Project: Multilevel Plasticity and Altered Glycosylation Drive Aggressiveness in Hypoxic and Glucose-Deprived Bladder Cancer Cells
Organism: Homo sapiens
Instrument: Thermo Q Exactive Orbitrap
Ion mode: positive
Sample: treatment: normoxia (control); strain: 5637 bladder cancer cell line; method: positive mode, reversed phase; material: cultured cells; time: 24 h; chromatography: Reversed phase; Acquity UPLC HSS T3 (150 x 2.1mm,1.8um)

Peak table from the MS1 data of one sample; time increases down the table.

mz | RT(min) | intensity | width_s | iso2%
143.057 | 15.68 | 1.7e5 | 10 | -
187.999 | 15.68 | 1.4e5 | 15 | -
154.983 | 15.68 | 1.4e5 | 27 | -
258.897 | 15.68 | 1.4e5 | 17 | -
156.011 | 15.68 | 1.3e5 | 21 | -
362.878 | 15.68 | 1.2e5 | 7 | -
143.085 | 15.70 | 3.8e5 | 18 | -
162.949 | 15.70 | 2.8e5 | 16 | -
307.922 | 15.70 | 2.7e5 | 15 | -
143.035 | 15.70 | 2.4e5 | 20 | -
331.896 | 15.70 | 1.6e5 | 12 | -
279.927 | 15.70 | 1.6e5 | 10 | -
90.007 | 15.70 | 1.5e5 | 36 | -
181.978 | 15.70 | 1.2e5 | 21 | -
170.096 | 15.70 | 7.9e4 | 9 | -
190.050 | 15.70 | 7.4e4 | 11 | -
170.985 | 15.72 | 1.8e5 | 32 | -
155.987 | 15.72 | 1.6e5 | 30 | -
120.028 | 15.72 | 1.3e5 | 7 | -
300.951 | 15.72 | 1.3e5 | 11 | -
154.985 | 15.72 | 1.2e5 | 27 | -
84.012 | 15.72 | 1.0e5 | 46 | -
193.088 | 15.72 | 8.7e4 | 7 | -
124.956 | 15.72 | 7.9e4 | 10 | -
328.915 | 15.75 | 3.5e5 | 25 | -
144.037 | 15.75 | 3.5e5 | 18 | -
190.944 | 15.75 | 3.1e5 | 20 | -
113.108 | 15.75 | 2.8e5 | 9 | -
174.978 | 15.75 | 1.9e5 | 14 | -
281.953 | 15.75 | 1.6e5 | 14 | -
176.032 | 15.75 | 1.4e5 | 19 | -
216.954 | 15.75 | 1.3e5 | 12 | -
224.012 | 15.75 | 1.2e5 | 17 | -
272.997 | 15.75 | 1.2e5 | 10 | -
158.039 | 15.75 | 1.1e5 | 9 | -
285.894 | 15.75 | 1.0e5 | 37 | -
217.990 | 15.75 | 1.0e5 | 16 | -
261.959 | 15.75 | 8.8e4 | 9 | -
195.994 | 15.77 | 2.7e5 | 27 | -
297.925 | 15.77 | 2.7e5 | 20 | -
202.102 | 15.77 | 2.1e5 | 22 | -
221.017 | 15.77 | 2.1e5 | 18 | -
237.027 | 15.77 | 1.9e5 | 20 | -
199.029 | 15.77 | 1.3e5 | 15 | -
186.486 | 15.77 | 1.3e5 | 12 | -
347.868 | 15.77 | 1.2e5 | 11 | -
175.055 | 15.77 | 1.1e5 | 17 | -
165.973 | 15.77 | 1.1e5 | 11 | -
183.051 | 15.77 | 8.6e4 | 10 | -
335.917 | 15.77 | 8.4e4 | 7 | -
121.027 | 15.79 | 3.5e5 | 46 | -
171.035 | 15.79 | 3.0e5 | 18 | -
83.061 | 15.79 | 2.7e5 | 24 | -
255.044 | 15.79 | 1.4e5 | 14 | -
113.951 | 15.79 | 1.3e5 | 22 | -
325.920 | 15.79 | 1.3e5 | 14 | -
129.024 | 15.79 | 1.0e5 | 10 | -
174.070 | 15.79 | 9.4e4 | 12 | -
121.021 | 15.79 | 8.7e4 | 11 | -
143.034 | 15.81 | 3.0e5 | 22 | -
180.027 | 15.81 | 1.8e5 | 22 | -
216.081 | 15.81 | 1.2e5 | 14 | -
108.001 | 15.81 | 8.8e4 | 9 | -
245.948 | 15.83 | 2.3e5 | 23 | -
223.988 | 15.83 | 1.8e5 | 39 | -
183.985 | 15.83 | 1.4e5 | 46 | -
110.051 | 15.83 | 1.1e5 | 21 | -
98.516 | 15.83 | 1.0e5 | 10 | -
74.531 | 15.83 | 9.4e4 | 32 | -
89.530 | 15.83 | 7.4e4 | 12 | -
184.003 | 15.85 | 2.6e5 | 20 | -
110.519 | 15.85 | 1.7e5 | 24 | -
120.059 | 15.85 | 1.6e5 | 33 | -
102.041 | 15.85 | 1.6e5 | 21 | -
120.028 | 15.85 | 1.4e5 | 25 | -
237.971 | 15.85 | 1.4e5 | 21 | -
512.476 | 15.85 | 9.3e4 | 11 | -
98.539 | 15.85 | 9.0e4 | 12 | -
132.004 | 15.85 | 8.8e4 | 7 | -
142.004 | 15.85 | 7.3e4 | 9 | -
143.031 | 15.87 | 3.3e5 | 12 | -
238.434 | 15.87 | 1.6e5 | 15 | -
122.028 | 15.87 | 1.2e5 | 130 | -
237.935 | 15.87 | 1.2e5 | 39 | -
392.866 | 15.87 | 1.1e5 | 6 | -
78.998 | 15.87 | 9.1e4 | 12 | -
174.953 | 15.89 | 1.3e5 | 40 | -
339.138 | 15.89 | 1.2e5 | 30 | -
127.047 | 15.89 | 1.1e5 | 31 | -
404.816 | 15.89 | 1.1e5 | 14 | -
462.146 | 15.89 | 8.3e4 | 9 | -
147.971 | 15.91 | 2.9e5 | 19 | -
113.968 | 15.91 | 2.6e5 | 46 | -
153.011 | 15.91 | 2.3e5 | 17 | -
242.035 | 15.91 | 2.2e5 | 28 | -
224.076 | 15.91 | 1.7e5 | 27 | -
265.966 | 15.91 | 1.6e5 | 27 | -
102.010 | 15.91 | 1.2e5 | 22 | -
120.028 | 15.91 | 1.2e5 | 25 | -
188.472 | 15.91 | 1.2e5 | 14 | -
158.039 | 15.91 | 1.0e5 | 10 | -
299.912 | 15.93 | 3.8e5 | 22 | -
143.048 | 15.93 | 3.6e5 | 6 | -
136.029 | 15.93 | 3.3e5 | 6 | -
99.013 | 15.93 | 2.4e5 | 37 | -
206.434 | 15.93 | 1.9e5 | 16 | -
236.951 | 15.93 | 1.7e5 | 22 | -
155.000 | 15.93 | 1.6e5 | 17 | -
98.517 | 15.93 | 1.5e5 | 19 | -
252.910 | 15.93 | 1.1e5 | 14 | -
197.001 | 15.95 | 3.3e5 | 32 | -
113.931 | 15.95 | 3.3e5 | 50 | -
120.016 | 15.95 | 3.1e5 | 16 | -
154.979 | 15.95 | 2.7e5 | 14 | -
98.507 | 15.95 | 2.0e5 | 14 | -
170.469 | 15.95 | 1.9e5 | 17 | -
130.971 | 15.95 | 1.8e5 | 24 | -
141.948 | 15.95 | 1.6e5 | 14 | -
110.014 | 15.95 | 1.5e5 | 15 | -
125.978 | 15.95 | 1.3e5 | 10 | -
182.971 | 15.95 | 1.3e5 | 11 | -
153.982 | 15.95 | 1.3e5 | 15 | -
153.998 | 15.95 | 1.1e5 | 35 | -
98.486 | 15.95 | 9.7e4 | 46 | -
223.096 | 15.95 | 9.0e4 | 21 | -
167.982 | 15.97 | 2.4e5 | 28 | -
89.512 | 15.97 | 1.7e5 | 14 | -
130.962 | 15.97 | 1.6e5 | 29 | -
231.055 | 15.97 | 1.4e5 | 50 | -
214.456 | 15.97 | 1.3e5 | 19 | -
110.027 | 15.97 | 1.3e5 | 14 | -
125.994 | 15.97 | 1.3e5 | 11 | -
169.990 | 15.97 | 1.3e5 | 12 | -
172.990 | 15.97 | 1.1e5 | 16 | -
81.525 | 15.97 | 9.8e4 | 6 | -
199.013 | 15.97 | 9.5e4 | 40 | -
113.958 | 15.99 | 3.4e5 | 12 | -
120.031 | 15.99 | 3.1e5 | 11 | -
113.960 | 15.99 | 3.0e5 | 22 | -
172.993 | 15.99 | 2.7e5 | 22 | -
186.009 | 15.99 | 2.2e5 | 29 | -
136.016 | 15.99 | 2.1e5 | 24 | -
102.019 | 15.99 | 2.0e5 | 14 | -
127.967 | 15.99 | 1.9e5 | 21 | -
98.518 | 15.99 | 1.9e5 | 5 | -
141.968 | 15.99 | 1.8e5 | 14 | -
120.019 | 15.99 | 1.5e5 | 37 | -
128.959 | 15.99 | 1.5e5 | 17 | -
208.420 | 15.99 | 1.5e5 | 19 | -
182.999 | 15.99 | 1.2e5 | 12 | -
96.961 | 15.99 | 1.2e5 | 68 | -
114.098 | 15.99 | 9.0e4 | 5 | -
113.996 | 16.01 | 3.2e5 | 27 | -
131.006 | 16.01 | 2.2e5 | 14 | -
202.948 | 16.01 | 2.0e5 | 24 | -
249.970 | 16.01 | 1.8e5 | 29 | -
173.013 | 16.01 | 1.6e5 | 30 | -
296.918 | 16.01 | 1.4e5 | 23 | -
148.987 | 16.01 | 1.3e5 | 11 | -
172.054 | 16.01 | 1.2e5 | 21 | -
229.039 | 16.01 | 1.1e5 | 81 | -
172.112 | 16.01 | 8.8e4 | 35 | -
132.004 | 16.01 | 8.0e4 | 15 | -
130.957 | 16.03 | 3.4e5 | 17 | -
139.982 | 16.03 | 2.1e5 | 34 | -
273.893 | 16.03 | 1.8e5 | 35 | -
214.004 | 16.03 | 1.6e5 | 32 | -
120.019 | 16.03 | 1.2e5 | 7 | -
115.968 | 16.03 | 1.1e5 | 23 | -
148.966 | 16.03 | 1.0e5 | 10 | -
172.055 | 16.03 | 1.0e5 | 19 | -
131.964 | 16.03 | 9.8e4 | 34 | -
157.011 | 16.03 | 9.5e4 | 20 | -
158.039 | 16.03 | 8.5e4 | 7 | -
396.086 | 16.03 | 7.3e4 | 36 | -
494.811 | 16.05 | 2.1e5 | 24 | -
130.977 | 16.05 | 2.1e5 | 12 | -
182.029 | 16.05 | 1.7e5 | 36 | -
110.024 | 16.05 | 1.1e5 | 6 | -
142.966 | 16.05 | 9.2e4 | 94 | -
196.045 | 16.07 | 9.5e4 | 14 | -
113.972 | 16.10 | 2.0e5 | 9 | -
132.971 | 16.10 | 1.3e5 | 54 | -
202.012 | 16.10 | 9.6e4 | 26 | -
303.883 | 16.12 | 3.4e5 | 49 | -
136.031 | 16.12 | 2.2e5 | 9 | -
204.008 | 16.12 | 1.1e5 | 46 | -
113.932 | 16.14 | 2.6e5 | 19 | -
113.960 | 16.14 | 2.2e5 | 41 | -
130.927 | 16.14 | 2.2e5 | 19 | -
131.007 | 16.14 | 2.0e5 | 61 | -
141.965 | 16.14 | 1.4e5 | 41 | -
470.811 | 16.14 | 9.2e4 | 15 | -
234.947 | 16.16 | 1.0e5 | 38 | -
173.980 | 16.16 | 8.4e4 | 25 | -
130.926 | 16.18 | 2.3e5 | 34 | -
130.972 | 16.18 | 1.8e5 | 56 | -
141.954 | 16.18 | 8.8e4 | 12 | -
119.040 | 16.18 | 8.3e4 | 32 | -
249.206 | 16.18 | 7.5e4 | 5 | -
